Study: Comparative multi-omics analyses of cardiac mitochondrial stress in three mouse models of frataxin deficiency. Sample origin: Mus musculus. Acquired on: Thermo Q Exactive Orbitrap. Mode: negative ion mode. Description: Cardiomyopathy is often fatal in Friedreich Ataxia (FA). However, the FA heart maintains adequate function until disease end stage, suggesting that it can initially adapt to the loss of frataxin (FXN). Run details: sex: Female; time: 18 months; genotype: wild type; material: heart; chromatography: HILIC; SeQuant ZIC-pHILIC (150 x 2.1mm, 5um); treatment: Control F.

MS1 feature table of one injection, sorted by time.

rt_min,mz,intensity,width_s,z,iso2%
7.53,181.072,1.8e4,10,-,-
7.53,85.004,1.6e4,21,-,-
7.53,145.062,1.5e4,10,-,-
7.55,203.023,1.1e5,94,-,-
7.55,381.009,7.5e4,38,-,-
7.55,274.962,3.8e4,35,-,-
7.55,456.995,3.7e4,22,-,-
7.55,463.012,2.5e4,34,-,-
7.55,250.995,2.3e4,11,-,-
7.55,338.998,1.8e4,17,-,-
7.55,215.994,1.7e4,14,-,-
7.55,113.049,1.6e4,25,-,-
7.57,283.028,8.5e4,33,-,-
7.57,374.992,7.4e4,30,-,-
7.57,176.981,3.8e4,39,-,-
7.57,284.990,2.5e4,30,-,-
7.57,146.908,2.1e4,23,-,-
7.57,523.020,1.6e4,10,-,-
7.57,346.055,1.5e4,19,-,-
7.60,441.017,3.0e4,33,-,-
7.60,135.895,2.9e4,40,-,-
7.60,365.031,2.9e4,30,-,-
7.60,277.144,2.1e4,32,-,-
7.60,190.072,1.8e4,11,-,-
7.60,143.054,1.6e4,29,-,-
7.60,246.981,1.6e4,8,-,-
7.60,162.982,1.6e4,10,-,-
7.62,177.048,2.5e4,33,-,-
7.62,181.009,2.0e4,30,-,-
7.62,218.999,2.0e4,29,-,-
7.64,155.002,1.4e5,47,-,-
7.64,125.900,3.4e4,8,-,-
7.64,305.023,2.8e4,40,-,-
7.64,234.033,2.7e4,99,-,-
7.64,178.978,1.9e4,32,-,-
7.64,147.946,1.9e4,20,-,-
7.64,119.030,1.8e4,150,-,-
7.64,358.045,1.7e4,10,-,-
7.64,152.012,1.6e4,13,-,-
7.64,112.990,1.6e4,39,-,-
